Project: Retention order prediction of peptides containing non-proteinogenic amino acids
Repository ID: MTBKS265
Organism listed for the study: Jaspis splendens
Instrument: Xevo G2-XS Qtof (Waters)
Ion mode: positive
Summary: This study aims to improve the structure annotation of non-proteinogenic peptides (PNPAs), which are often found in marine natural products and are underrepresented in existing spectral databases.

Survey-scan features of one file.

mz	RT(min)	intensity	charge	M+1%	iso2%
319.043	4.85	4.3e2	-	-	-
347.075	4.85	5.2e2	-	-	-
302.034	4.85	3.5e2	-	-	-
128.952	4.86	2.9e2	-	-	-
102.091	4.86	2.8e2	-	-	-
364.074	4.86	5.3e2	-	-	-
347.081	4.86	5.4e2	-	-	-
141.960	4.87	3.5e2	-	-	-
335.071	4.87	3.0e2	-	-	-
380.103	4.87	3.1e2	-	-	-
431.972	4.87	3.1e2	-	-	-
223.023	4.87	2.6e2	-	-	-
335.068	4.87	4.2e2	-	-	-
96.959	4.88	4.6e2	-	-	-
116.105	4.89	3.0e2	-	-	-
90.506	4.90	2.7e2	-	-	-
130.965	4.90	2.8e2	-	-	-
141.959	4.91	3.2e2	-	-	-
137.027	4.91	2.8e2	-	-	-
364.074	4.91	4.1e2	-	-	-
128.951	4.92	2.9e2	-	-	-
186.958	4.93	3.8e2	-	-	-
141.958	4.93	4.3e2	-	-	-
96.961	4.93	3.3e2	-	-	-
186.953	4.94	3.5e2	-	-	-
128.955	4.94	2.7e2	-	-	-
179.067	4.94	3.3e2	-	-	-
363.066	4.95	4.2e2	-	-	-
98.984	4.95	3.4e2	-	-	-
116.105	4.95	3.3e2	-	-	-
127.017	4.96	4.7e2	-	-	-
113.962	4.96	3.4e2	-	-	-
127.013	4.96	3.8e2	-	-	-
116.108	4.97	2.9e2	-	-	-
96.962	4.97	4.7e2	-	-	-
98.985	4.98	2.8e2	-	-	-
127.017	4.99	3.6e2	-	-	-
98.511	4.99	2.8e2	-	-	-
130.965	5.00	4.2e2	-	-	-
113.963	5.00	3.1e2	-	-	-
116.105	5.00	2.8e2	-	-	-
90.509	5.02	3.2e2	-	-	-
141.958	5.02	4.8e2	-	-	-
96.960	5.02	4.1e2	-	-	-
186.954	5.03	3.7e2	-	-	-
113.963	5.06	3.1e2	-	-	-
141.958	5.07	3.8e2	-	-	-
171.148	5.07	4.0e2	-	-	-
128.952	5.08	3.0e2	-	-	-
102.093	5.08	3.5e2	-	-	-
158.002	5.09	2.9e2	-	-	-
113.967	5.10	2.9e2	-	-	-
130.963	5.11	3.3e2	-	-	-
116.108	5.11	2.8e2	-	-	-
349.054	5.11	2.7e2	-	-	-
280.004	5.11	3.2e2	-	-	-
347.051	5.12	3.6e2	-	-	-
186.959	5.12	3.0e2	-	-	-
304.029	5.12	5.5e2	-	-	-
512.097	5.12	2.8e2	-	-	-
470.070	5.12	4.8e2	-	-	-
116.106	5.13	3.1e2	-	-	-
309.006	5.13	3.2e2	-	-	-
511.092	5.13	6.6e2	-	-	-
309.000	5.13	3.2e2	-	-	-
471.069	5.13	6.0e2	-	-	-
113.970	5.13	2.6e2	-	-	-
470.057	5.14	3.4e2	-	-	-
470.063	5.14	4.5e2	-	-	-
211.087	5.14	2.6e2	-	-	-
96.962	5.14	2.7e2	-	-	-
186.954	5.14	3.8e2	-	-	-
96.965	5.15	2.7e2	-	-	-
471.077	5.15	4.0e2	-	-	-
193.072	5.15	6.1e2	-	-	-
141.958	5.15	4.6e2	-	-	-
470.072	5.16	3.8e2	-	-	-
477.097	5.16	3.0e2	-	-	-
678.145	5.16	5.3e2	-	-	-
471.069	5.16	3.3e2	-	-	-
470.065	5.17	3.7e2	-	-	-
304.027	5.18	4.6e2	-	-	-
113.963	5.19	3.1e2	-	-	-
304.020	5.19	2.7e2	-	-	-
193.075	5.19	2.6e2	1	20	-
304.030	5.19	3.3e2	-	-	-
102.090	5.22	2.8e2	-	-	-
186.955	5.23	3.5e2	-	-	-
158.966	5.23	6.5e2	-	-	-
96.960	5.24	3.4e2	-	-	-
128.955	5.24	3.0e2	-	-	-
116.111	5.24	3.3e2	-	-	-
99.520	5.24	3.4e2	-	-	-
116.107	5.25	2.8e2	-	-	-
130.965	5.25	3.3e2	-	-	-
102.095	5.25	2.7e2	-	-	-
209.084	5.26	2.9e2	-	-	-
209.077	5.26	3.1e2	-	-	-
141.958	5.26	3.5e2	-	-	-
355.993	5.26	2.9e2	1	29	-
191.070	5.27	5.5e2	-	-	-
102.091	5.28	2.6e2	-	-	-
90.507	5.28	2.8e2	-	-	-
96.963	5.28	3.9e2	-	-	-
221.086	5.29	2.8e2	-	-	-
113.970	5.29	4.0e2	-	-	-
176.515	5.29	3.5e2	-	-	-
113.963	5.29	3.2e2	-	-	-
186.953	5.29	2.8e2	-	-	-
130.969	5.30	2.8e2	-	-	-
186.956	5.31	3.8e2	-	-	-
130.965	5.33	2.6e2	-	-	-
99.514	5.34	3.5e2	-	-	-
186.955	5.34	3.3e2	1	21	-
141.956	5.36	4.0e2	-	-	-
319.047	5.36	5.1e2	-	-	-
158.957	5.37	4.5e2	-	-	-
317.025	5.37	2.6e2	-	-	-
319.044	5.38	5.8e2	-	-	-
171.028	5.38	5.3e2	-	-	-
141.958	5.38	3.0e2	-	-	-
305.054	5.39	5.6e2	-	-	-
116.108	5.39	3.1e2	-	-	-
137.021	5.39	4.6e2	-	-	-
258.088	5.40	5.1e2	-	-	-
319.038	5.40	2.9e2	-	-	-
153.017	5.41	3.7e2	-	-	-
305.056	5.42	3.9e2	-	-	-
96.961	5.43	3.2e2	-	-	-
102.093	5.43	3.2e2	-	-	-
141.958	5.44	3.5e2	-	-	-
116.105	5.45	3.5e2	-	-	-
212.027	5.45	2.8e2	-	-	-
302.040	5.46	6.2e2	-	-	-
141.968	5.47	3.0e2	-	-	-
274.043	5.47	3.0e2	-	-	-
137.021	5.48	2.7e2	-	-	-
141.962	5.49	2.9e2	-	-	-
701.410	5.50	3.7e2	-	-	-
273.039	5.50	2.8e2	-	-	-
128.950	5.50	2.8e2	-	-	-
158.972	5.51	2.8e2	-	-	-
186.951	5.51	2.8e2	-	-	-
102.090	5.52	3.2e2	-	-	-
377.304	5.52	3.0e2	-	-	-
341.287	5.53	4.5e2	-	-	-
113.963	5.53	3.0e2	-	-	-
111.023	5.53	2.7e2	-	-	-
186.954	5.54	2.9e2	-	-	-
301.031	5.54	6.3e2	-	-	-
341.276	5.54	3.1e2	-	-	-
89.509	5.55	3.2e2	-	-	-
301.036	5.55	6.6e2	-	-	-
304.064	5.55	2.8e2	-	-	-
96.960	5.55	3.5e2	-	-	-
186.959	5.56	3.0e2	-	-	-
85.075	5.57	3.0e2	-	-	-
96.966	5.59	3.1e2	-	-	-
96.961	5.59	3.3e2	-	-	-
89.507	5.59	2.9e2	-	-	-
301.029	5.60	3.4e2	-	-	-
116.109	5.60	3.0e2	-	-	-
141.963	5.61	2.7e2	-	-	-
130.966	5.62	3.4e2	-	-	-
301.028	5.62	3.9e2	-	-	-
99.514	5.62	3.7e2	-	-	-
113.966	5.62	3.6e2	-	-	-
111.026	5.63	4.5e2	-	-	-
186.957	5.63	4.1e2	-	-	-
303.048	5.63	6.6e2	-	-	-
128.951	5.64	2.8e2	-	-	-
113.963	5.64	2.8e2	-	-	-
301.038	5.64	3.5e2	-	-	-
141.958	5.65	3.6e2	-	-	-
112.955	5.65	2.7e2	-	-	-
89.508	5.66	4.6e2	-	-	-
186.957	5.66	3.9e2	-	-	-
116.106	5.69	3.2e2	-	-	-
96.963	5.69	2.8e2	-	-	-
186.954	5.71	3.2e2	-	-	-
96.960	5.71	3.8e2	-	-	-
116.106	5.72	3.2e2	-	-	-
303.047	5.72	4.0e2	-	-	-
303.058	5.74	4.0e2	-	-	-
98.513	5.74	3.2e2	-	-	-
130.964	5.75	2.9e2	-	-	-
96.962	5.76	3.8e2	-	-	-
89.507	5.77	2.8e2	-	-	-
158.964	5.78	5.8e2	-	-	-
588.101	5.79	4.8e2	-	-	-
410.043	5.79	4.5e2	-	-	-
479.057	5.79	3.8e2	-	-	-
303.050	5.80	4.3e2	-	-	-
102.090	5.80	2.7e2	-	-	-
589.100	5.80	3.1e2	-	-	-
178.060	5.81	4.6e2	-	-	-
451.074	5.81	5.2e2	-	-	-
181.075	5.81	4.6e2	-	-	-
319.016	5.81	4.0e2	-	-	-
452.073	5.81	4.0e2	-	-	-
